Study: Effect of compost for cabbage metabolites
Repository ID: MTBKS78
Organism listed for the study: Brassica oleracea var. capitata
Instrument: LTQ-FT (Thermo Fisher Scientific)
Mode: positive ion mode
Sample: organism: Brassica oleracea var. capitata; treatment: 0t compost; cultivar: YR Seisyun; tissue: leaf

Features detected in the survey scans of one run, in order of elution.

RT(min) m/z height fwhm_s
34.55 188.016 2.1e4 29
34.55 224.185 1.4e4 33
34.55 117.590 9.3e3 26
34.58 470.356 3.3e4 27
34.58 377.048 8.7e3 33
34.58 304.646 8.4e3 27
34.64 189.015 1.6e4 50
34.64 405.447 1.1e4 146
34.68 1104.702 1.5e4 24
34.71 541.281 3.0e4 27
34.71 315.092 1.8e4 11
34.71 379.044 8.9e3 18
34.76 249.206 1.8e4 38
34.76 610.273 1.8e4 27
34.76 228.195 1.8e4 7
34.79 381.035 3.4e4 53
34.79 188.019 2.2e4 61
34.79 812.418 1.3e4 13
34.82 1146.753 1.5e4 13
34.82 1102.621 1.3e4 77
34.85 540.937 1.5e4 20
34.85 541.613 1.3e4 33
34.85 389.111 8.9e3 28
34.85 304.646 8.6e3 13
34.85 1120.653 8.4e3 23
34.88 304.634 1.8e4 131
34.88 376.021 8.8e3 61
34.88 405.200 8.6e3 87
34.88 611.263 8.5e3 68
34.91 241.074 1.6e4 86
34.91 469.347 9.0e3 18
34.95 142.097 1.0e4 20
34.98 249.206 2.3e4 15
35.01 380.022 2.4e4 364
35.01 198.185 1.1e4 57
35.04 304.645 9.5e3 37
35.04 377.047 8.9e3 24
35.07 695.464 9.6e3 24
35.07 143.118 8.6e3 9
35.10 188.016 2.3e4 61
35.10 189.018 1.5e4 82
35.10 811.876 9.9e3 19
35.10 266.227 8.4e3 46
35.13 309.997 1.7e4 29
35.16 1101.764 8.5e3 72
35.19 382.029 2.8e4 59
35.19 383.367 9.2e3 17
35.22 551.351 3.6e4 58
35.22 308.000 1.9e4 37
35.22 811.902 9.2e3 37
35.22 304.646 9.1e3 34
35.25 266.232 4.0e4 33
35.25 493.117 1.2e4 9
35.25 224.185 9.6e3 15
35.28 541.281 4.1e4 78
35.28 315.093 2.2e4 44
35.28 608.267 9.8e3 35
35.32 380.039 1.6e4 15
35.32 693.448 1.0e4 17
35.32 223.532 9.1e3 17
35.35 389.111 7.9e3 20
35.41 610.211 1.2e4 26
35.44 540.604 1.4e4 17
35.44 1118.764 1.0e4 97
35.47 1121.731 1.4e4 67
35.47 117.591 1.0e4 21
35.50 309.997 1.6e4 13
35.57 315.093 2.2e4 41
35.57 610.305 1.1e4 88
35.57 142.097 8.9e3 19
35.60 812.418 1.2e4 50
35.60 469.339 1.1e4 24
35.60 378.018 8.3e3 22
35.63 381.035 3.7e4 13
35.63 188.020 1.6e4 13
35.63 249.206 1.5e4 11
35.63 726.377 8.0e3 26
35.69 382.029 2.8e4 19
35.69 405.209 1.1e4 67
35.75 540.593 1.4e4 62
35.78 304.641 2.1e4 283
35.78 610.273 1.8e4 11
35.78 695.464 1.0e4 24
35.78 304.646 9.7e3 26
35.78 541.615 9.6e3 24
35.78 324.207 8.5e3 35
35.81 380.037 2.0e4 24
35.81 189.018 1.2e4 24
35.84 609.302 2.9e4 771
35.84 818.914 1.6e4 45
35.84 117.589 1.3e4 50
35.84 1146.754 8.6e3 9
35.87 381.035 3.4e4 13
35.87 308.000 2.0e4 39
35.87 693.449 1.5e4 21
35.87 609.236 1.3e4 50
35.87 405.447 1.0e4 98
35.91 708.467 2.3e4 93
35.91 198.185 1.2e4 53
35.94 551.853 2.3e4 65
